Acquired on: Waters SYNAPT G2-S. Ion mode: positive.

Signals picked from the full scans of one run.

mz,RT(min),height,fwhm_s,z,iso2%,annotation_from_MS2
223.073,4.37,1.8e3,17,-,-,
369.152,4.43,4.4e5,12,1,-,C16H26NaO8+
193.062,4.43,3.4e4,15,-,-,
391.133,4.43,1.5e4,15,-,-,
184.057,4.43,1.5e4,15,-,-,
431.122,4.43,7.3e3,20,-,-,
519.255,4.43,5.2e3,17,-,-,
533.235,4.43,4.0e3,12,-,-,
147.117,4.43,1.8e3,15,-,-,
208.944,4.56,2.4e3,93,-,-,
369.152,4.70,2.5e4,16,-,-,
193.121,4.70,2.0e3,25,-,-,
286.201,4.78,5.9e5,15,1,-,
227.127,4.78,1.9e4,23,1,-,
249.110,4.78,1.9e3,20,-,-,
303.086,4.84,1.9e4,16,-,-,
501.099,4.84,8.2e3,25,1,-,
190.933,4.84,5.4e3,96,-,-,
385.146,4.84,2.4e3,16,-,-,
267.120,4.89,2.1e4,20,1,-,
233.077,4.89,2.6e3,40,-,-,
151.075,4.89,1.8e3,15,-,-,
461.105,4.97,5.6e3,12,-,-,
297.168,4.97,2.5e3,20,-,-,
328.212,5.11,6.2e3,16,-,-,
195.912,5.11,5.1e3,96,-,-,
407.164,5.11,2.5e3,23,-,-,
245.894,5.11,2.5e3,93,-,-,
268.910,5.17,5.5e3,93,-,-,
463.156,5.25,7.0e4,12,-,-,
151.076,5.25,1.6e4,15,-,-,
485.138,5.25,2.5e3,28,-,-,
239.059,5.25,1.8e3,28,-,-,
286.201,5.30,3.6e4,16,-,-,
497.141,5.30,1.2e4,15,-,-,
281.117,5.30,4.4e3,15,-,-,
299.128,5.30,3.1e3,15,-,-,
528.069,5.30,2.4e3,15,-,-,
137.988,5.36,5.2e3,206,-,-,
191.941,5.36,2.0e3,118,-,-,
371.167,5.50,5.2e4,20,-,-,
310.201,5.50,3.5e4,20,-,-,
295.153,5.50,4.4e3,20,-,-,
393.148,5.50,3.8e3,13,-,-,
277.143,5.50,3.1e3,23,-,-,
305.185,5.50,2.3e3,45,1,-,
113.964,5.58,5.2e3,244,-,-,
369.151,5.71,9.5e3,15,-,-,
288.217,5.77,2.8e4,12,-,-,
267.122,5.77,1.3e4,24,-,-,
341.121,5.77,4.1e3,25,-,-,
298.201,5.77,3.9e3,17,-,-,
207.101,5.77,2.9e3,24,-,-,
229.142,5.77,2.1e3,20,-,-,
519.220,5.83,5.1e5,20,-,-,C25H36NaO10+
285.185,5.83,7.9e4,20,-,-,
239.180,5.83,3.8e4,37,-,-,
565.261,5.83,2.1e4,15,-,-,
497.236,5.83,8.7e3,32,-,-,
159.118,5.83,7.5e3,20,-,-,
128.062,5.83,5.8e3,15,-,-,
372.237,5.83,5.1e3,15,-,-,
117.070,5.83,5.0e3,28,-,-,
141.070,5.83,4.5e3,20,-,-,
115.055,5.83,2.9e3,12,-,-,
131.086,5.83,2.7e3,41,-,-,
450.176,5.83,2.6e3,32,-,-,
423.164,5.83,2.1e3,12,-,-,
203.107,5.83,1.8e3,20,-,-,
463.157,5.91,1.7e4,20,-,-,
253.143,5.91,8.3e3,25,-,-,
151.076,5.91,4.8e3,17,-,-,
180.102,5.91,4.1e3,17,-,-,
440.167,5.91,2.6e3,12,-,-,
275.125,5.91,2.3e3,42,-,-,
479.151,5.91,2.1e3,12,-,-,
251.128,5.97,1.3e4,29,-,-,
435.198,5.97,1.2e4,20,-,-,
455.224,5.97,6.5e3,17,-,-,
477.173,5.97,3.4e3,24,-,-,
411.198,5.97,3.2e3,22,-,-,
201.164,5.97,2.9e3,20,-,-,
203.071,5.97,1.9e3,25,-,-,
300.217,6.05,5.9e5,13,-,-,C16H30NO4+
455.187,6.05,7.1e3,17,1,-,
145.065,6.05,5.3e3,17,-,-,
263.126,6.05,3.6e3,12,-,-,
551.280,6.05,2.6e3,29,-,-,
427.157,6.05,2.0e3,34,-,-,
565.260,6.11,9.5e4,17,1,-,
331.227,6.11,4.0e4,20,-,-,
464.191,6.11,2.8e4,20,-,-,
282.112,6.11,2.4e4,25,-,-,
271.205,6.11,1.0e4,29,-,-,
507.257,6.11,9.0e3,12,-,-,
288.159,6.11,4.1e3,29,-,-,
277.142,6.11,2.7e3,49,-,-,
237.147,6.11,2.7e3,17,-,-,
285.184,6.11,2.5e3,29,-,-,
219.138,6.11,1.9e3,32,-,-,
457.204,6.19,2.1e4,16,-,-,
255.210,6.19,5.6e3,16,-,-,
409.147,6.19,3.7e3,16,-,-,
291.121,6.19,2.7e3,25,-,-,
473.170,6.19,2.6e3,29,-,-,
535.249,6.19,2.6e3,17,-,-,
351.141,6.19,2.3e3,24,-,-,
310.201,6.25,5.4e5,12,1,-,
358.258,6.25,3.4e4,17,1,-,
365.120,6.25,2.4e4,17,1,-,
563.246,6.25,1.4e4,12,-,-,C27H40NaO11+
411.162,6.25,1.0e4,17,1,-,
490.264,6.25,8.3e3,12,-,-,
347.222,6.25,7.5e3,20,-,-,
333.242,6.25,4.9e3,29,-,-,
329.211,6.25,4.4e3,29,-,-,
281.136,6.25,3.8e3,29,-,-,
121.102,6.25,3.7e3,32,-,-,
149.097,6.25,3.6e3,20,-,-,
217.032,6.25,3.2e3,20,-,-,
235.131,6.25,2.8e3,25,-,-,
189.090,6.25,2.5e3,25,-,-,
354.227,6.25,2.3e3,37,-,-,
297.168,6.25,2.2e3,32,-,-,
145.102,6.25,2.0e3,61,-,-,
305.136,6.25,1.8e3,17,-,-,
343.136,6.25,1.8e3,34,-,-,
505.240,6.31,1.2e4,20,-,-,
237.110,6.31,9.6e3,24,-,-,
253.195,6.31,6.7e3,16,-,-,
398.253,6.31,5.5e3,29,-,-,
199.022,6.31,5.4e3,24,-,-,
133.101,6.31,3.6e3,24,-,-,
233.117,6.31,3.3e3,20,-,-,
151.112,6.31,3.0e3,24,-,-,
123.117,6.31,2.5e3,20,-,-,
367.135,6.39,2.0e4,17,-,-,
344.243,6.39,1.8e4,22,-,-,
274.144,6.39,1.1e4,24,-,-,
201.055,6.39,6.6e3,17,-,-,
191.106,6.39,2.7e3,36,-,-,
147.080,6.39,2.1e3,25,-,-,
287.200,6.45,4.6e4,20,-,-,
503.225,6.45,3.5e4,29,-,-,
413.178,6.45,1.1e4,17,1,-,
549.266,6.45,1.1e4,29,1,-,
135.117,6.45,1.0e4,17,-,-,
269.190,6.45,5.0e3,24,-,-,
353.157,6.45,4.4e3,17,-,-,
293.136,6.45,2.8e3,49,-,-,
453.208,6.45,2.8e3,32,-,-,
477.194,6.45,2.6e3,37,-,-,
481.205,6.45,2.5e3,29,-,-,
400.269,6.45,2.5e3,13,-,-,
335.186,6.45,2.1e3,20,-,-,
349.199,6.45,2.0e3,12,-,-,
251.180,6.45,1.9e3,24,-,-,
437.178,6.45,1.8e3,37,-,-,
302.175,6.53,1.6e4,12,-,-,
465.247,6.53,7.4e3,29,-,-,
529.261,6.53,6.8e3,17,-,-,
177.091,6.53,6.4e3,34,-,-,
500.189,6.53,4.7e3,12,-,-,
453.172,6.53,3.2e3,17,-,-,
293.173,6.53,2.2e3,29,-,-,
314.232,6.59,2.8e5,17,1,-,
356.243,6.59,6.4e4,13,1,-,C19H34NO5+
338.232,6.59,5.2e4,12,-,-,
451.193,6.59,9.7e3,20,1,-,
355.263,6.59,5.8e3,29,-,-,
589.297,6.59,3.7e3,17,-,-,
439.193,6.59,3.2e3,37,1,-,
279.158,6.59,2.4e3,37,-,-,
479.201,6.59,2.4e3,29,-,-,
163.076,6.59,2.2e3,34,-,-,
295.151,6.68,1.6e4,20,-,-,
505.203,6.68,1.4e4,29,-,-,
358.259,6.73,5.1e5,16,-,-,
355.173,6.73,2.1e4,12,-,-,
257.156,6.73,1.6e4,24,-,-,
430.294,6.73,9.7e3,17,-,-,
321.168,6.73,5.3e3,25,-,-,
591.313,6.79,9.9e3,25,-,-,
391.136,6.79,7.6e3,25,-,-,
412.284,6.79,7.5e3,16,-,-,
165.091,6.79,7.0e3,20,-,-,
470.286,6.79,5.3e3,20,-,-,
161.133,6.79,4.9e3,16,-,-,
435.198,6.79,3.9e3,16,-,-,
219.174,6.79,3.0e3,25,-,-,
277.040,6.79,2.9e3,12,-,-,
487.229,6.79,2.6e3,20,-,-,
535.286,6.87,5.7e4,17,1,-,
257.226,6.87,2.2e4,20,-,-,
340.248,6.87,5.3e3,17,-,-,
283.242,6.87,5.3e3,25,-,-,
441.209,6.87,3.5e3,20,-,-,
415.193,6.87,2.0e3,37,-,-,
467.152,6.93,8.9e4,12,-,-,
209.117,6.93,5.1e4,12,-,-,
